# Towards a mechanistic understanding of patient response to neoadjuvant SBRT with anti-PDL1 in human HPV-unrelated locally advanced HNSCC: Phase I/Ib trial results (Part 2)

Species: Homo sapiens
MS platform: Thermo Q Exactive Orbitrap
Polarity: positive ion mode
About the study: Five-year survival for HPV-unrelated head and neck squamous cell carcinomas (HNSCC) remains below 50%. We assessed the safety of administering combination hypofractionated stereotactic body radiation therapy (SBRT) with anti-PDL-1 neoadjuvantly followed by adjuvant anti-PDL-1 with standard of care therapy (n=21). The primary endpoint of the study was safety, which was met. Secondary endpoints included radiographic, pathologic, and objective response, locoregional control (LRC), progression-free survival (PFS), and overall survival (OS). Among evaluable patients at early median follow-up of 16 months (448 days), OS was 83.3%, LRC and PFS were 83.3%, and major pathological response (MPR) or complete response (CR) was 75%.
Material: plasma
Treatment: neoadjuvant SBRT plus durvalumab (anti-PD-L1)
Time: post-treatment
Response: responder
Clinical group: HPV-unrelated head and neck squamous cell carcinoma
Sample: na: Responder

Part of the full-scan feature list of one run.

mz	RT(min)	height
382.271	1.87	5.5e4
186.149	1.87	5.1e4
247.166	1.87	5.1e4
165.991	1.87	4.8e4
92.503	1.87	4.4e4
138.541	1.87	4.1e4
134.071	1.87	3.7e4
174.953	1.87	3.3e4
132.035	1.88	3.8e5
300.199	1.88	9.4e4
122.547	1.88	7.7e4
194.117	1.88	5.8e4
228.196	1.88	5.5e4
202.010	1.88	5.3e4
176.070	1.88	2.3e5
380.255	1.88	1.9e5
95.060	1.88	1.4e5
340.248	1.88	1.1e5
130.065	1.88	9.9e4
142.123	1.88	9.0e4
103.086	1.88	7.3e4
226.216	1.88	6.2e4
171.993	1.88	5.5e4
128.070	1.88	5.3e4
115.073	1.88	5.0e4
494.323	1.88	4.3e4
108.067	1.88	4.2e4
185.114	1.89	2.5e5
212.164	1.89	1.2e5
456.331	1.89	1.1e5
813.619	1.89	7.5e4
115.076	1.89	4.7e4
312.161	1.89	3.6e4
89.008	1.89	6.6e4
129.957	1.89	6.0e4
473.173	1.90	2.7e5
130.522	1.90	2.3e5
731.605	1.90	2.1e5
180.159	1.90	1.8e5
386.289	1.90	1.2e5
271.274	1.90	1.2e5
330.263	1.90	1.1e5
311.162	1.90	1.1e5
164.136	1.90	8.7e4
789.617	1.90	8.1e4
132.055	1.90	7.9e4
90.055	1.90	6.7e4
366.263	1.90	6.4e4
735.572	1.90	5.2e4
357.279	1.90	5.2e4
119.014	1.90	5.0e4
836.615	1.90	5.0e4
137.096	1.90	4.6e4
281.164	1.90	4.4e4
221.153	1.90	3.5e4
81.045	1.91	3.5e5
703.574	1.91	2.8e5
302.214	1.91	2.7e5
784.584	1.91	2.1e5
105.042	1.91	2.1e5
758.568	1.91	1.9e5
598.264	1.91	1.9e5
812.612	1.91	1.9e5
590.233	1.91	1.7e5
211.169	1.91	1.2e5
785.652	1.91	1.1e5
508.375	1.91	9.4e4
285.290	1.91	9.1e4
331.675	1.91	7.8e4
207.159	1.91	7.3e4
129.958	1.91	7.2e4
89.068	1.91	5.9e4
175.511	1.91	5.8e4
103.131	1.91	4.0e4
184.072	1.91	3.8e5
306.151	1.91	3.7e5
318.657	1.91	3.2e5
296.146	1.91	2.8e5
599.262	1.91	2.3e5
589.234	1.91	2.1e5
780.552	1.91	2.1e5
588.235	1.91	2.1e5
120.025	1.91	1.6e5
363.216	1.91	1.4e5
558.260	1.91	1.3e5
98.984	1.91	1.3e5
813.683	1.91	1.2e5
124.999	1.91	1.2e5
272.258	1.91	1.2e5
140.011	1.91	1.1e5
841.341	1.91	1.1e5
771.965	1.91	1.1e5
534.295	1.91	9.2e4
502.346	1.91	8.9e4
773.466	1.91	6.5e4
759.636	1.91	6.3e4
560.259	1.91	6.1e4
71.072	1.91	5.7e4
757.621	1.91	5.2e4
552.401	1.91	4.1e4
123.532	1.91	4.0e4
183.078	1.92	3.3e5
121.966	1.92	2.0e5
88.112	1.92	1.9e5
478.322	1.92	1.2e5
131.962	1.92	1.2e5
85.067	1.92	1.0e5
307.149	1.92	8.8e4
794.604	1.92	8.0e4
686.566	1.92	7.5e4
155.047	1.92	7.4e4
538.814	1.92	6.8e4
772.584	1.92	6.2e4
480.212	1.92	5.8e4
186.221	1.92	5.6e4
237.873	1.92	4.5e4
368.279	1.92	3.0e5
91.006	1.92	2.5e5
200.164	1.92	8.9e4
106.957	1.92	7.1e4
591.261	1.92	4.2e4
257.226	1.92	4.0e4
356.279	1.93	1.8e5
244.190	1.93	3.3e5
811.603	1.93	2.2e5
160.996	1.93	2.0e5
372.201	1.93	2.0e5
255.206	1.93	1.6e5
772.965	1.93	1.2e5
494.145	1.93	1.0e5
123.964	1.93	9.0e4
200.237	1.93	5.3e4
145.030	1.93	5.3e4
388.305	1.93	4.9e4
806.568	1.93	4.8e4
233.914	1.93	4.4e4
559.265	1.93	3.7e4
788.610	1.94	2.1e5
811.667	1.94	1.3e5
453.716	1.94	9.7e4
362.217	1.94	8.0e4
510.355	1.94	5.5e4
143.974	1.94	4.2e4
239.117	1.94	3.5e5
84.066	1.94	1.0e5
478.330	1.94	9.7e4
782.564	1.94	9.0e4
214.252	1.94	7.6e4
186.008	1.94	6.6e4
114.516	1.94	6.2e4
773.588	1.94	3.0e4
393.207	1.95	1.9e5
740.521	1.95	4.0e4
502.083	1.95	3.4e4
269.258	1.96	2.6e5
537.306	1.96	8.5e4
538.306	1.96	8.2e4
311.152	1.96	3.8e4
744.588	1.96	3.8e4
237.019	1.96	3.5e4
466.329	1.96	3.5e4
350.015	1.96	3.1e4
145.040	1.96	3.0e4
302.305	1.96	8.9e4
102.055	1.96	2.6e4
544.336	1.97	3.2e5
290.139	1.97	1.5e5
310.154	1.97	1.2e5
734.568	1.97	8.8e4
396.310	1.97	6.5e4
241.106	1.97	6.4e4
227.200	1.97	4.8e4
584.276	1.97	4.3e4
144.941	1.97	3.4e4
615.250	1.97	2.8e4
357.301	1.97	2.4e4
343.295	1.97	3.4e5
223.096	1.97	2.5e5
181.086	1.97	1.9e5
186.131	1.97	1.3e5
214.180	1.97	1.0e5
289.640	1.97	1.0e5
129.958	1.97	6.4e4
171.993	1.97	4.6e4
136.076	1.97	4.3e4
213.196	1.97	3.7e4
240.231	1.97	2.8e4
102.034	1.97	2.1e4
307.028	1.98	8.0e4
309.025	1.98	6.8e4
227.164	1.98	5.5e4
144.934	1.98	5.1e4
300.289	1.98	4.6e4
209.153	1.98	3.2e4
372.310	1.99	1.2e5
500.086	1.99	5.9e4
423.288	1.99	4.3e4
171.100	1.99	1.7e4
84.057	2.00	3.7e5
304.299	2.00	3.3e5
258.279	2.00	1.1e5
398.326	2.00	1.1e5
412.320	2.00	6.8e4
277.128	2.00	3.8e4
86.096	2.00	3.7e4
197.165	2.00	3.1e4
760.640	2.00	2.7e4
832.582	2.00	2.7e4
383.982	2.00	2.0e4
178.949	2.00	1.5e4
331.247	2.01	4.1e4
352.224	2.01	4.0e4
90.977	2.01	2.6e4
367.991	2.01	2.5e4
837.618	2.01	2.0e4
834.598	2.01	1.8e4
559.263	2.01	1.8e4
746.602	2.01	1.1e4
424.341	2.01	3.4e5
480.344	2.01	2.0e5
272.258	2.01	6.9e4
256.299	2.01	6.1e4
783.569	2.01	3.0e4
136.022	2.01	1.6e4
186.987	2.01	1.3e4
84.057	2.02	1.3e5
193.158	2.02	1.2e4
228.195	2.03	3.1e5
250.177	2.03	3.0e4
526.264	2.04	4.6e4
548.370	2.04	3.8e4
463.231	2.04	2.0e4
233.110	2.04	1.4e4
502.326	2.04	8.7e3
799.667	2.04	5.8e3
400.341	2.05	1.4e5
450.320	2.05	2.5e4
378.240	2.05	1.8e4
279.093	2.05	7.0e4
332.331	2.05	6.5e4
283.237	2.05	2.3e4
741.525	2.05	6.8e3
767.541	2.05	4.9e3
426.357	2.06	1.6e5
301.073	2.06	1.5e5
549.373	2.06	1.4e4
255.206	2.06	1.0e4
144.936	2.07	1.1e4
746.568	2.07	4.7e3
113.071	2.07	7.3e4
251.127	2.07	3.0e4
254.907	2.08	6.4e3
506.360	2.08	5.0e3
225.196	2.08	2.6e4
326.378	2.08	2.3e4
194.154	2.08	8.0e3
616.176	2.08	4.8e3
158.154	2.10	1.2e5
209.153	2.10	4.9e4
371.326	2.10	2.6e4
387.192	2.10	1.5e4
640.368	2.10	7.5e3
415.211	2.11	2.7e5
432.237	2.11	2.7e5
286.143	2.11	2.0e5
437.192	2.11	1.1e5
460.268	2.11	4.0e4
119.085	2.11	1.8e4
281.138	2.11	8.7e3
340.357	2.12	1.6e4
111.522	2.12	1.1e4
147.128	2.12	8.0e3
308.125	2.13	1.6e4
144.837	2.13	1.6e4
453.166	2.15	2.8e4
145.017	2.15	1.9e4
417.216	2.15	1.3e4
212.201	2.15	6.0e4
145.041	2.16	1.5e4
750.542	2.16	8.0e3
850.520	2.17	1.4e4
212.969	2.18	9.3e3
104.952	2.20	1.6e4
428.372	2.21	2.6e4
848.520	2.21	2.3e4
161.914	2.21	2.3e4
147.128	2.21	1.5e4
360.362	2.21	1.4e4
254.907	2.21	1.2e4
173.941	2.22	4.8e4
145.030	2.22	3.4e4
145.040	2.22	1.7e4
281.164	2.23	5.3e4
822.505	2.23	3.3e4
144.837	2.23	2.9e4
284.330	2.23	2.2e4
510.354	2.23	1.5e4
447.382	2.23	1.5e4
188.007	2.23	1.3e4
252.909	2.23	1.5e4
102.947	2.23	9.6e3
104.959	2.24	8.0e4
145.127	2.24	2.9e4
144.932	2.24	2.7e4
106.045	2.24	1.3e4
244.878	2.24	1.2e4
144.941	2.25	2.4e4
81.045	2.25	2.2e5
113.071	2.25	1.9e5
84.081	2.25	1.5e5
171.943	2.25	1.1e5
97.076	2.25	2.8e4
139.988	2.26	2.9e4
758.568	2.26	1.4e4
212.969	2.27	1.4e4
429.372	2.28	1.1e5
148.987	2.28	3.8e4
145.031	2.28	2.7e4
333.955	2.28	1.8e4
780.551	2.28	1.7e4
148.981	2.28	2.2e4
139.988	2.29	2.1e4
133.960	2.30	2.1e4
81.045	2.32	5.3e4
399.250	2.32	5.1e4
129.958	2.32	3.4e4
145.041	2.32	1.9e4
526.291	2.33	2.9e4
144.946	2.33	2.3e4
123.971	2.33	1.6e4
806.565	2.33	9.6e3
145.022	2.34	1.7e4
131.962	2.34	6.4e4
186.009	2.34	5.4e4
145.033	2.34	3.2e4
158.964	2.34	2.8e4
221.870	2.34	2.4e4
822.504	2.34	1.9e4
304.299	2.34	1.7e4
216.922	2.34	1.5e4
107.967	2.34	1.2e4
789.617	2.34	1.1e4
74.096	2.35	6.6e4
178.846	2.36	8.4e3
144.934	2.36	2.7e4
145.019	2.36	1.6e4
144.931	2.37	2.3e4
226.951	2.37	1.8e4
253.227	2.38	1.2e4
147.030	2.38	1.1e4
217.979	2.38	7.4e3
807.572	2.39	8.2e3
132.003	2.40	2.6e4
840.523	2.40	6.7e3
145.022	2.41	1.8e4
144.940	2.41	1.7e4
781.555	2.41	1.3e4
90.977	2.42	8.2e4
502.292	2.42	5.7e4
524.274	2.42	2.0e4
144.924	2.42	1.6e4
510.354	2.42	1.2e4
785.586	2.42	9.7e3
121.974	2.43	4.5e4
327.250	2.43	2.2e4
219.872	2.43	2.0e4
138.906	2.43	1.9e4
834.594	2.43	1.7e4
322.294	2.43	1.7e4
822.505	2.43	1.4e4
79.990	2.43	6.0e3
807.572	2.45	1.5e4
284.330	2.45	1.5e4
217.104	2.45	1.0e4
750.542	2.46	8.1e3
528.308	2.46	7.4e3
131.533	2.47	5.0e4
145.023	2.47	1.2e4
89.068	2.48	6.6e4
103.131	2.48	9.9e3
735.572	2.48	6.3e3
795.572	2.48	5.1e3
619.490	2.48	4.7e3
848.521	2.48	9.0e3
140.068	2.48	8.3e3
497.342	2.48	7.2e3
86.096	2.49	1.8e4
104.107	2.49	1.5e4
185.114	2.49	1.2e4
522.256	2.49	1.1e4
478.292	2.51	1.1e5
500.274	2.51	4.1e4
542.323	2.51	1.4e4
203.933	2.51	9.1e3
90.507	2.51	6.5e3
564.305	2.51	5.5e3
81.045	2.52	4.7e4
79.990	2.53	8.3e3
106.950	2.53	5.8e3
654.331	2.54	3.4e4
